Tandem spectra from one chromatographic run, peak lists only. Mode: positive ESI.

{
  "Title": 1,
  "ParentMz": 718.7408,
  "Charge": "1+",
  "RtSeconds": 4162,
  "peaks": [[577.7086,16.5],[660.8784,3.0],[661.8894,3.5],[662.9520,6.6],[665.9027,2.1],[673.0137,2.0],[683.0140,3.8],[683.9994,9.3],[685.9338,3.1],[687.0347,4.2],[700.0066,7.8],[700.9974,36.5],[701.9359,100.0],[702.7305,3.4]]
}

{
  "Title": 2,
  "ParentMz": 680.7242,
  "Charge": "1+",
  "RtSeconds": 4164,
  "peaks": [[173.1665,4.1],[201.2029,21.2],[325.4016,6.1],[550.8838,6.7],[564.8939,5.3],[578.8693,3.8],[605.9768,4.6],[622.7216,3.7],[624.8562,23.8],[627.9346,6.1],[644.9550,11.3],[645.8921,27.5],[662.0158,21.8],[662.9908,73.1],[663.9464,100.0]]
}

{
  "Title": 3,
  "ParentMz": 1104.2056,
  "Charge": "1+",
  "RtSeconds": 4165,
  "peaks": [[524.7977,82.2],[525.7973,70.8],[526.5018,2.8],[552.8494,22.0],[553.8281,23.6],[580.8538,86.6],[581.8658,100.0],[582.5772,8.6]]
}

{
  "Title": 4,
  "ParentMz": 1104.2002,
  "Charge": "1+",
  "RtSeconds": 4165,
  "peaks": [[296.3304,3.3],[524.5741,85.3],[552.6061,24.1],[580.6371,100.0]]
}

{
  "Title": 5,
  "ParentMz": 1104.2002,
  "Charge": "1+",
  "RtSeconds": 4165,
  "peaks": [[524.8341,88.3],[552.8499,24.6],[580.8773,100.0],[581.8209,2.7]]
}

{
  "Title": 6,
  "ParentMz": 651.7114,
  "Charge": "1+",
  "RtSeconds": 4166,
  "peaks": [[539.8384,2.1],[591.9787,3.2],[595.7731,3.1],[605.9782,2.3],[606.9695,3.8],[619.8756,2.4],[624.0490,5.8],[632.9374,31.2],[633.9297,100.0],[634.7935,12.2]]
}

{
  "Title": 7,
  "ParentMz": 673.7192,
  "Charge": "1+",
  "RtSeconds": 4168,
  "peaks": [[193.2311,3.8],[435.6634,2.4],[449.6765,2.2],[463.7247,4.3],[477.6707,2.6],[517.6835,2.9],[519.8471,2.6],[529.7967,3.0],[533.7930,2.3],[547.9071,2.2],[560.9558,3.5],[561.9688,3.1],[571.9485,2.6],[589.3295,2.4],[599.9568,3.5],[603.8871,2.2],[613.9341,3.2],[615.8456,3.6],[617.8959,5.1],[627.9565,2.5],[637.8696,4.0],[641.0750,3.4],[641.9116,5.7],[645.9933,2.3],[655.0032,13.0],[655.9583,100.0],[656.8198,7.6],[657.8793,2.3]]
}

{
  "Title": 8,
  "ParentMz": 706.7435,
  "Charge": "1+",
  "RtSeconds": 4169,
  "peaks": [[184.1635,6.5],[243.2386,5.6],[364.4512,3.2],[613.9436,2.9],[622.9633,13.2],[632.8646,5.7],[633.9177,5.2],[646.9761,4.1],[647.8665,2.5],[648.8717,3.8],[650.8242,2.4],[653.8633,12.7],[661.0065,3.8],[671.1277,7.7],[671.9141,100.0],[672.8685,5.7],[673.9955,7.0],[674.9097,4.7],[677.9686,2.1],[687.9072,11.0],[688.9573,53.9],[689.9246,46.3]]
}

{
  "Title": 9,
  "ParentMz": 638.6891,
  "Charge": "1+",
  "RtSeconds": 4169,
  "peaks": [[339.3969,8.9],[358.6612,16.0],[423.8224,14.8],[485.6740,7.5],[555.8248,9.8],[575.8463,29.2],[581.6461,8.6],[582.8406,23.9],[583.8448,23.3],[591.9399,14.6],[604.0576,9.7],[604.9233,25.7],[621.0817,33.4],[621.8587,100.0],[622.8045,60.8],[623.7866,7.3]]
}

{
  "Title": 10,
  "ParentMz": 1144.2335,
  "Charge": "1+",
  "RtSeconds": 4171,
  "peaks": [[478.7318,7.0],[540.6329,13.2],[552.9722,11.7],[557.6863,34.6],[558.4473,6.9],[559.8766,6.3],[561.7810,12.3],[564.7980,100.0],[565.9283,6.4],[569.6237,6.6],[578.9242,10.8],[580.9053,37.0],[582.7031,18.3],[583.7700,23.6],[795.1975,10.0],[809.8118,8.6],[891.8427,8.9],[893.4106,8.3],[940.2866,7.3],[954.7915,7.2],[1056.4493,8.7],[1083.5225,6.8],[1084.4434,18.5],[1088.3492,6.6],[1096.2848,7.4],[1108.4907,8.8],[1126.6052,32.4],[1127.5125,14.4]]
}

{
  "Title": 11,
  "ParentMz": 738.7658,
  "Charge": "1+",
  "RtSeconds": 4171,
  "peaks": [[455.7163,5.7],[580.9221,18.9],[589.7679,4.1],[606.8016,12.7],[607.8648,46.8],[626.0187,3.6],[631.8250,3.9],[633.9469,4.8],[655.9575,3.9],[668.0112,5.5],[673.9642,10.1],[676.0500,3.7],[678.9176,5.3],[679.8400,3.7],[680.9490,40.7],[682.0106,37.9],[682.9233,12.9],[686.0994,6.7],[689.7592,6.2],[691.9301,3.5],[693.0488,5.4],[703.9600,11.7],[706.2072,3.5],[710.8938,4.0],[720.1169,19.2],[720.9711,100.0],[722.0482,52.8],[724.0956,18.7]]
}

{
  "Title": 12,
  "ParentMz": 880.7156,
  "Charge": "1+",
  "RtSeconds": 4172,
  "peaks": [[523.6860,7.2],[525.7463,9.8],[544.7942,5.8],[597.6949,33.9],[598.6626,15.7],[599.7314,58.6],[600.7364,44.4],[601.7497,5.5],[611.7406,9.8],[613.8300,5.4],[615.7001,6.7],[754.0348,6.7],[754.9667,5.2],[767.9771,14.0],[768.9476,7.0],[782.0597,5.5],[782.9614,8.7],[795.9974,9.1],[820.9579,8.8],[822.0967,5.8],[823.1034,6.7],[824.0157,8.8],[824.9585,16.0],[836.1857,7.6],[846.1564,5.9],[862.0604,67.2],[863.0719,100.0],[864.0145,16.2]]
}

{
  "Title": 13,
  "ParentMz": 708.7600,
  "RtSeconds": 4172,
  "peaks": [[184.2346,3.4],[204.2169,3.7],[384.6771,5.5],[400.6684,4.0],[581.8798,3.4],[606.9713,4.8],[623.9880,13.8],[624.9673,5.5],[636.2911,3.0],[647.2927,4.8],[647.9227,24.3],[648.9822,7.4],[650.6368,8.6],[653.0759,13.2],[653.8020,31.5],[655.9318,14.9],[662.9354,19.3],[664.0341,7.8],[664.9718,4.5],[672.9998,13.2],[673.9587,100.0],[674.9619,4.0],[676.9451,6.7],[679.0245,3.6],[690.0260,25.2],[690.9680,84.5],[691.9789,83.9],[693.8228,6.8]]
}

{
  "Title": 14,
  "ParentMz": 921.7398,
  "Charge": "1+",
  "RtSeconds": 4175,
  "peaks": [[552.8271,32.6],[575.7468,24.8],[576.7878,31.6],[580.9128,100.0],[597.7661,7.3],[598.7086,9.1],[599.7461,26.9],[600.7185,23.0],[601.7615,32.4],[602.7303,34.7],[621.7849,9.0],[622.7400,15.3],[623.7828,8.7],[624.6953,11.8],[625.8878,7.5],[626.8631,8.9],[649.6961,12.1],[652.9724,7.8],[861.9822,24.2],[862.9930,25.6],[864.0482,8.6],[865.0353,10.8],[866.0018,14.1],[887.0922,14.2],[889.0334,11.5],[903.1309,39.8],[904.1418,91.5],[905.0558,84.5]]
}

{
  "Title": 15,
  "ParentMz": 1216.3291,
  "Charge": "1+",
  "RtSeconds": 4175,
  "peaks": [[100.0595,3.4],[153.8450,2.7],[176.9903,3.1],[275.1773,2.8],[296.3293,6.8],[296.3634,3.0],[300.3252,5.0],[310.3498,4.2],[324.3610,14.3],[328.3562,30.6],[338.3783,3.6],[339.3499,2.7],[352.3928,9.9],[356.3875,19.6],[420.3954,3.0],[482.2018,3.1],[502.7931,2.7],[562.6219,7.4],[580.6376,98.2],[581.6484,3.2],[585.1970,2.8],[636.6992,100.0],[655.5508,5.7],[738.8235,2.7],[848.0635,3.1],[887.5719,3.2],[899.2395,3.2],[1191.3289,3.3]]
}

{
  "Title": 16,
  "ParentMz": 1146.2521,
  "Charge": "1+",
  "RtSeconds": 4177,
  "peaks": [[93.0782,5.6],[97.0661,5.3],[118.0385,6.8],[147.8671,7.0],[149.1157,6.6],[331.9122,6.3],[351.8018,6.3],[386.1453,6.4],[438.2511,6.8],[488.9947,5.7],[517.4844,6.9],[566.6212,79.0],[567.6235,89.3],[580.6389,84.6],[581.6404,100.0],[662.8920,6.1],[736.9374,8.5],[860.7129,6.3],[1138.6432,9.9]]
}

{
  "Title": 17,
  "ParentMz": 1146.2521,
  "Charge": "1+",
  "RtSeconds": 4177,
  "peaks": [[566.8547,93.1],[567.8399,94.9],[568.5460,6.5],[580.8627,98.0],[581.8572,100.0],[582.5546,6.6],[1129.2891,2.1]]
}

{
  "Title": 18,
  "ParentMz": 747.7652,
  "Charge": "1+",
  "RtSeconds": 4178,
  "peaks": [[184.2087,5.6],[453.6793,2.0],[491.7039,2.7],[553.8779,4.7],[605.9124,4.0],[606.8810,15.3],[646.0282,2.3],[687.8892,5.0],[688.9860,2.7],[689.9946,4.3],[691.0814,2.4],[691.9557,8.7],[702.0011,2.9],[712.0817,7.7],[714.1178,2.6],[716.0475,2.6],[718.1312,2.9],[719.9955,2.1],[729.0725,9.7],[730.0354,100.0],[730.9353,13.3]]
}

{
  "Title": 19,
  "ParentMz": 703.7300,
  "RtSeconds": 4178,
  "peaks": [[184.1463,5.0],[340.4075,2.9],[364.4305,12.9],[436.6555,2.8],[449.7070,3.5],[493.6651,2.1],[520.7427,2.0],[605.8861,2.3],[619.9437,3.3],[627.9178,2.9],[629.9584,2.9],[631.9559,4.5],[643.9252,3.1],[644.8524,2.6],[645.9366,7.1],[647.1119,3.8],[647.9207,22.1],[648.7526,2.6],[656.8661,2.6],[658.0552,3.3],[662.0041,5.3],[667.9379,15.6],[671.9101,7.9],[684.9171,19.9],[685.9608,100.0],[686.9258,10.4]]
}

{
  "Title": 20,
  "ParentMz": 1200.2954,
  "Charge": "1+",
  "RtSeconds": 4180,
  "peaks": [[569.7901,4.1],[580.9579,51.4],[585.7312,5.8],[594.8953,10.4],[595.8229,4.9],[596.7687,24.1],[597.6346,15.5],[606.9631,4.5],[610.7430,9.1],[611.7291,7.2],[613.8249,45.5],[615.7182,3.2],[620.0526,4.3],[620.8918,100.0],[624.7745,6.2],[638.9286,5.4],[639.6957,27.3],[640.7787,5.4],[641.7488,11.8],[912.2517,3.1],[936.3082,4.7],[1126.6727,5.6],[1140.5087,21.3],[1142.5385,4.0],[1154.4320,3.3],[1168.3754,6.6],[1182.4614,17.6],[1183.3804,7.6]]
}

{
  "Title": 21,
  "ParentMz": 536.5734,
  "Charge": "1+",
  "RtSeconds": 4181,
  "peaks": [[281.1766,13.3],[503.3054,20.5],[518.1376,7.6],[519.1474,100.0]]
}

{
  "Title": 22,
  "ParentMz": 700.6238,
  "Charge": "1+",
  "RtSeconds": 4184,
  "peaks": [[571.9559,2.6],[572.9187,2.1],[580.8925,4.3],[581.9288,32.0],[582.9031,100.0],[583.9036,34.0],[641.9473,2.1],[642.8565,4.2],[643.9911,2.6],[664.8965,2.0],[681.9907,17.0],[683.1107,35.1],[683.8735,82.4]]
}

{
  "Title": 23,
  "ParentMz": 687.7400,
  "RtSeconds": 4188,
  "peaks": [[431.3385,2.9],[432.3323,3.2],[463.7308,3.4],[477.7190,3.3],[519.7271,4.3],[533.6006,2.6],[547.8354,2.8],[561.7909,5.1],[585.8533,3.0],[589.8455,3.5],[603.9142,5.3],[611.9335,3.1],[613.8581,4.9],[617.9969,2.8],[627.8685,4.0],[628.9628,3.3],[629.9114,11.9],[630.9255,3.5],[631.8576,9.0],[642.0090,3.2],[644.0156,3.5],[645.9100,6.9],[651.9351,7.2],[656.0532,3.8],[657.9919,4.1],[668.9768,18.4],[669.9755,100.0],[670.9442,9.1]]
}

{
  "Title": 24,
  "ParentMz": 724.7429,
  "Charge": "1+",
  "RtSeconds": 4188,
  "peaks": [[606.9301,12.5],[607.9753,17.0],[667.1642,3.1],[667.9357,4.5],[668.9265,5.0],[669.8542,2.2],[676.0262,3.2],[681.8477,3.0],[689.0105,12.0],[689.9979,17.0],[706.0275,8.4],[707.0431,100.0],[708.0250,8.4]]
}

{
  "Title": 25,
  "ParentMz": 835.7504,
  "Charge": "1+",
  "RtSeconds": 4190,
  "peaks": [[429.2517,2.0],[443.2658,2.3],[457.2840,3.5],[471.2998,5.3],[485.3173,7.2],[499.3330,5.7],[513.3479,7.2],[527.3629,7.8],[541.3795,6.4],[550.5839,2.8],[555.3929,8.3],[569.4147,7.2],[578.6182,4.6],[583.4238,5.3],[597.4394,5.7],[611.4576,5.3],[625.4726,3.8],[639.4846,3.9],[653.4964,3.0],[667.5164,4.4],[723.5818,100.0],[779.6447,97.8],[816.8868,10.5],[817.8891,3.7]]
}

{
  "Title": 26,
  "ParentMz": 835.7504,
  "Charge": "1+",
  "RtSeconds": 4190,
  "peaks": [[597.8082,2.2],[653.7998,2.7],[681.8124,2.3],[695.8254,2.1],[709.8546,2.2],[723.9048,7.9],[779.9341,100.0],[817.1804,3.2],[818.1698,8.4],[819.1429,2.2]]
}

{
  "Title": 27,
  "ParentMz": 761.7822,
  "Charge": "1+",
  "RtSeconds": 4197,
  "peaks": [[124.9997,2.8],[184.0729,100.0],[185.0767,11.3],[705.6381,3.7],[743.7781,2.1]]
}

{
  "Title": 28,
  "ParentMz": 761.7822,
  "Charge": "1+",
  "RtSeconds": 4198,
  "peaks": [[184.1979,48.9],[701.9568,6.6],[704.0194,6.0],[704.9875,25.4],[705.9091,47.0],[726.0397,13.4],[730.0562,7.4],[734.0856,5.2],[743.0818,20.6],[744.0444,100.0],[745.0150,20.4]]
}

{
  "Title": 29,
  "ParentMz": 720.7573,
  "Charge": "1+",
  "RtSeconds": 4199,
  "peaks": [[184.1311,5.4],[217.2410,3.7],[424.6618,3.6],[437.4950,3.3],[438.5120,3.2],[494.7706,3.3],[535.5657,3.3],[536.7352,3.1],[580.8689,6.6],[595.6986,5.2],[604.8663,14.4],[607.9576,3.9],[647.9827,5.1],[661.0408,4.0],[662.9764,6.5],[663.9803,5.5],[664.8761,7.1],[665.8239,6.2],[668.9982,4.1],[675.0126,6.3],[675.9591,7.4],[685.9750,6.8],[686.9470,28.8],[687.9147,3.4],[688.8534,3.8],[702.9897,36.7],[704.0033,69.5],[704.9054,100.0]]
}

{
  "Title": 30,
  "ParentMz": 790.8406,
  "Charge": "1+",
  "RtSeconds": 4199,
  "peaks": [[184.1275,4.4],[310.1293,2.2],[466.7223,2.2],[492.7899,3.0],[506.6519,2.9],[534.7464,2.9],[554.8477,3.5],[604.9346,2.2],[605.7593,100.0],[606.8241,3.0],[730.9789,4.8],[732.9855,3.8],[733.9741,5.4],[734.9564,11.7],[744.9900,2.9],[746.9983,2.1],[755.0535,4.0],[755.9991,3.9],[757.1176,2.1],[759.0404,4.5],[772.1102,32.1],[773.0692,76.9],[774.0144,29.5]]
}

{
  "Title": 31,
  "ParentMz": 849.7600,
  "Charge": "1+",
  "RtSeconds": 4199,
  "peaks": [[95.0853,100.0],[105.8955,28.8],[107.9858,41.0],[109.1009,66.9],[116.8802,35.0],[121.1008,85.6],[123.1152,42.7],[137.1316,41.3],[145.1858,36.4],[149.1320,52.0],[230.7469,34.3],[254.2767,39.7],[296.3297,38.7],[375.3462,32.7],[509.2789,38.6],[559.6473,33.2],[606.0551,33.9],[648.4550,44.6],[659.1632,38.3],[747.7040,49.5],[748.7115,42.9],[753.4721,40.0],[776.9747,38.6],[830.9059,40.9]]
}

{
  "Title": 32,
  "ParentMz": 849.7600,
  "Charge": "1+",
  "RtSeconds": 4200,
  "peaks": [[522.6841,3.0],[523.6722,3.6],[524.6724,2.2],[547.6750,7.9],[548.6586,37.0],[549.6577,65.5],[550.6613,55.3],[551.6718,9.6],[552.7659,6.3],[569.7295,4.2],[575.7250,14.4],[576.7000,58.1],[577.6924,100.0],[578.6768,85.6],[579.7003,4.4],[593.6616,5.2],[595.6650,3.0],[597.7321,9.1],[602.6886,3.9],[603.7126,7.8],[604.7314,11.7],[605.7288,11.6],[606.8455,11.1],[793.8535,21.6],[814.8007,5.3],[831.1243,10.8],[832.0848,21.0],[832.9851,62.9]]
}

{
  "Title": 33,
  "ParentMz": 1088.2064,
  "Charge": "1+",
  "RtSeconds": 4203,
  "peaks": [[484.4417,14.3],[485.5631,8.6],[512.5969,15.4],[526.5345,10.4],[527.5821,6.2],[652.9929,4.9],[749.9294,15.1],[763.6399,4.6],[792.0261,4.7],[804.1123,5.4],[806.1108,4.8],[848.0739,5.4],[930.2268,5.6],[950.1538,4.4],[956.2833,4.8],[972.2207,6.0],[1001.3666,4.7],[1012.3917,6.1],[1028.3969,22.2],[1029.3191,11.0],[1030.3826,22.3],[1032.0325,4.6],[1054.3593,4.7],[1056.1857,5.4],[1058.2670,9.1],[1059.2577,4.4],[1070.3098,100.0],[1071.4609,18.8]]
}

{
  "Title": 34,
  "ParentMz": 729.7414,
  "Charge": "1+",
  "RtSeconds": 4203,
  "peaks": [[295.3507,3.2],[459.6512,3.7],[463.6963,7.4],[477.6696,6.6],[491.7011,6.0],[505.7159,7.9],[519.8376,6.9],[533.8024,6.7],[547.7891,6.7],[561.8370,8.5],[575.7827,8.2],[589.8820,7.7],[603.8447,6.8],[613.8646,3.4],[617.8485,5.2],[627.9048,3.9],[631.8773,5.5],[645.9697,7.6],[659.9690,4.9],[669.9377,6.2],[671.9495,7.7],[673.0118,3.3],[673.9186,7.0],[684.0411,3.5],[693.9440,9.9],[711.0514,14.5],[712.0134,100.0],[712.9935,4.2]]
}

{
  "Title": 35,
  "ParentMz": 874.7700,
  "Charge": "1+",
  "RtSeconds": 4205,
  "peaks": [[547.7098,2.4],[548.7113,5.3],[549.6877,6.6],[550.8015,4.3],[551.7625,3.0],[573.7446,15.6],[574.7540,51.4],[575.7403,70.3],[576.7469,57.4],[577.7583,63.2],[601.7402,11.8],[602.7563,43.9],[603.7563,56.5],[604.7130,6.0],[605.8624,5.0],[629.7693,2.1],[819.0039,2.9],[839.1217,2.6],[840.0356,14.6],[856.3014,6.4],[857.1295,16.8],[858.0499,100.0],[858.8973,4.2]]
}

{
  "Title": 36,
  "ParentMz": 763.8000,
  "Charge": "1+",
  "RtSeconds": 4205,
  "peaks": [[184.1505,4.5],[217.2638,3.5],[220.2802,2.6],[301.0484,2.6],[478.2762,2.6],[495.6944,2.5],[525.7798,3.2],[578.8102,3.4],[623.8040,2.9],[637.6716,3.0],[687.0494,2.7],[688.0569,4.5],[693.9369,2.8],[700.9691,3.7],[704.0585,5.6],[705.1075,6.0],[706.0132,10.4],[706.9718,3.7],[708.0316,10.9],[718.0999,3.6],[719.0074,2.9],[721.5393,4.9],[728.0306,5.6],[729.1122,7.8],[731.9989,4.6],[745.0303,34.5],[746.0387,100.0],[746.9170,18.3]]
}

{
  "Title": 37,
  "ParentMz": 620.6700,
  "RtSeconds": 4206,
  "peaks": [[550.9223,11.0],[560.7708,8.4],[562.8156,5.2],[574.8658,5.1],[578.9320,6.8],[584.8865,5.9],[585.9966,6.1],[590.9193,7.2],[592.9406,8.6],[602.8381,100.0],[603.8378,25.4]]
}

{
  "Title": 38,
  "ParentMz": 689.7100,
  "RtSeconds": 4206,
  "peaks": [[177.2064,3.5],[191.2339,2.7],[409.4571,2.3],[435.5114,2.4],[479.7437,2.4],[521.8473,2.1],[563.8058,3.5],[590.9484,2.6],[605.9431,3.7],[616.0062,2.8],[629.0025,2.8],[629.8713,4.3],[630.9567,3.1],[631.9036,60.0],[633.0044,5.9],[639.9299,27.1],[644.0434,2.9],[646.0001,3.4],[646.9857,4.6],[648.0099,3.6],[653.9919,24.4],[656.9860,2.3],[657.9715,23.2],[658.9616,2.3],[660.0555,2.4],[670.9404,23.5],[671.9394,100.0],[672.7975,13.5]]
}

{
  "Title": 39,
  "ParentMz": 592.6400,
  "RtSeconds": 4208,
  "peaks": [[270.3779,56.4],[298.4477,68.7],[326.4667,61.9],[338.4783,47.0],[354.5038,90.8],[382.5495,76.4],[574.8452,100.0]]
}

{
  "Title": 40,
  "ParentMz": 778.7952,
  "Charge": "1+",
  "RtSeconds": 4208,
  "peaks": [[323.1865,7.5],[439.5350,6.3],[453.7176,7.1],[454.7531,4.7],[510.7733,38.2],[511.7309,6.4],[522.8197,22.9],[523.8175,5.0],[538.8137,25.1],[580.8781,15.3],[623.9379,4.5],[692.1868,4.5],[706.0255,7.7],[716.0035,55.2],[719.1023,5.6],[721.0352,8.1],[721.9777,5.1],[722.9564,7.9],[723.8948,11.7],[726.0844,7.1],[743.1794,19.7],[743.9537,68.5],[745.1577,5.4],[747.0415,15.1],[748.0133,8.4],[760.1321,27.8],[761.0671,100.0],[762.0068,73.9]]
}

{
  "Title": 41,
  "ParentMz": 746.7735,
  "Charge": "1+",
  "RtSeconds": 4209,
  "peaks": [[184.1735,10.1],[478.6675,2.3],[552.8433,4.2],[604.9938,4.8],[605.8557,22.9],[647.0199,2.7],[672.8939,2.2],[686.9397,5.2],[688.9268,3.4],[690.8881,12.6],[701.0249,2.1],[702.9080,2.1],[704.9288,3.1],[711.0253,8.5],[712.0035,4.6],[715.0182,3.9],[717.0891,3.1],[727.9701,4.1],[729.0138,100.0],[729.9520,22.7]]
}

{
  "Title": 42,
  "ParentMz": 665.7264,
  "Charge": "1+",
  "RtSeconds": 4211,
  "peaks": [[352.6896,17.3],[356.6544,92.6],[609.6643,44.8],[647.1066,65.7],[647.9556,100.0],[648.8638,38.5]]
}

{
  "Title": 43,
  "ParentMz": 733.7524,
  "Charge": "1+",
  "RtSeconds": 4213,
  "peaks": [[156.1872,18.9],[184.1977,15.3],[393.6547,3.4],[422.6845,2.8],[481.4891,5.9],[578.8616,13.3],[620.0870,9.4],[620.9108,15.8],[650.0092,2.9],[673.2605,3.0],[674.1326,7.3],[674.9945,5.7],[675.9847,7.9],[676.9207,6.3],[677.8666,58.4],[679.1692,2.5],[686.9932,12.0],[687.9847,5.5],[689.0829,2.9],[697.0789,10.5],[697.9954,15.9],[699.0232,3.7],[702.0032,3.2],[705.0046,4.6],[706.1490,4.4],[715.0255,70.5],[715.9919,100.0],[717.0074,23.2]]
}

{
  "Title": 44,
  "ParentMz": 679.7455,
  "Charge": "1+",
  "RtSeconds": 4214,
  "peaks": [[259.2051,4.4],[300.3249,4.0],[323.3299,100.0],[324.3334,60.3],[352.3926,2.3],[356.3871,6.7],[357.3911,4.0],[366.4079,2.8],[422.4707,2.0],[576.6402,3.0],[590.6583,14.4],[591.6614,6.3],[594.6532,10.5],[595.6563,5.0],[660.7513,3.9],[661.6908,6.4]]
}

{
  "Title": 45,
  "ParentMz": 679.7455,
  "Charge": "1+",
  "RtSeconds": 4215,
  "peaks": [[325.2799,5.5],[590.9218,19.2],[591.9849,10.9],[595.0018,17.8],[595.8936,14.2],[623.7961,10.0],[660.9771,82.4],[662.0262,100.0],[662.9613,24.7]]
}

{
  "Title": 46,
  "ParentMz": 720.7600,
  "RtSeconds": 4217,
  "peaks": [[213.2206,2.8],[227.2229,3.6],[255.2918,3.0],[283.3361,4.1],[297.1757,3.4],[339.3980,6.7],[353.4274,5.0],[479.5478,3.6],[493.5546,4.3],[507.6208,3.8],[521.7579,3.9],[535.8001,3.0],[563.8779,2.3],[577.7510,3.3],[578.9517,2.4],[579.9442,7.0],[605.8987,2.4],[606.9431,10.8],[607.9373,5.0],[662.9913,5.1],[664.9340,5.3],[667.9860,3.7],[685.9044,28.9],[687.9691,2.5],[688.9504,3.2],[701.9761,14.2],[703.0265,49.6],[703.9224,100.0]]
}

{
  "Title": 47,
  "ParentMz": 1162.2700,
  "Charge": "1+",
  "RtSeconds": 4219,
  "peaks": [[580.6375,49.9],[581.6401,100.0],[582.6434,50.3]]
}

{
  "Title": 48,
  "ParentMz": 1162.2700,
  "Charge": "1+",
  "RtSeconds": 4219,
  "peaks": [[580.9031,48.9],[581.9042,100.0],[582.8810,52.0],[583.8684,3.0]]
}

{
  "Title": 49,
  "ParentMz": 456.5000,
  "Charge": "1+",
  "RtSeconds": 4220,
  "peaks": [[100.9237,2.1],[102.0892,2.8],[169.1459,2.8],[180.1962,2.2],[218.2030,2.1],[234.9524,2.3],[259.8922,2.7],[282.3168,2.9],[283.3155,2.9],[300.3250,25.3],[301.3283,100.0],[302.3315,85.6],[308.3208,2.4],[311.3499,3.7],[312.3470,3.0],[326.2596,2.4],[339.3833,3.6],[340.3846,4.3]]
}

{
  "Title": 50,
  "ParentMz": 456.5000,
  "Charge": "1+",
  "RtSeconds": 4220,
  "peaks": [[149.1186,5.3],[221.2769,2.6],[261.3244,3.0],[298.8013,2.8],[303.2029,100.0],[304.0463,11.8],[320.7201,2.6],[324.3781,8.6],[328.8017,5.3],[335.3864,5.2],[356.6686,8.1],[358.7133,11.9],[368.6880,35.4],[385.3239,3.8],[386.7103,11.0],[395.3350,2.9],[398.4890,4.9],[400.0193,10.1],[402.2261,4.6],[409.7362,25.6],[410.8481,38.3],[414.6673,2.9],[435.2025,4.5],[437.7044,4.1],[439.7195,4.4]]
}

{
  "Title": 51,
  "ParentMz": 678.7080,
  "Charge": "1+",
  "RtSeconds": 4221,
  "peaks": [[324.1530,42.2],[325.3335,2.7],[357.3529,3.5],[590.9228,7.6],[594.8891,8.7],[619.9749,4.1],[620.8177,2.1],[622.9829,3.9],[643.8915,2.4],[651.0880,2.4],[659.9483,100.0],[660.9851,88.1],[661.9362,25.9]]
}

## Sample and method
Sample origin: Homo sapiens
Instrument: LTQ Orbitrap Velos
This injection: material: primary human airway epithelial cells; treatment: icMERS-CoV infection; time: 24 h; method: lipidomics LC-MS/MS positive mode, HSS T3 column, LTQ Orbitrap Velos
Title: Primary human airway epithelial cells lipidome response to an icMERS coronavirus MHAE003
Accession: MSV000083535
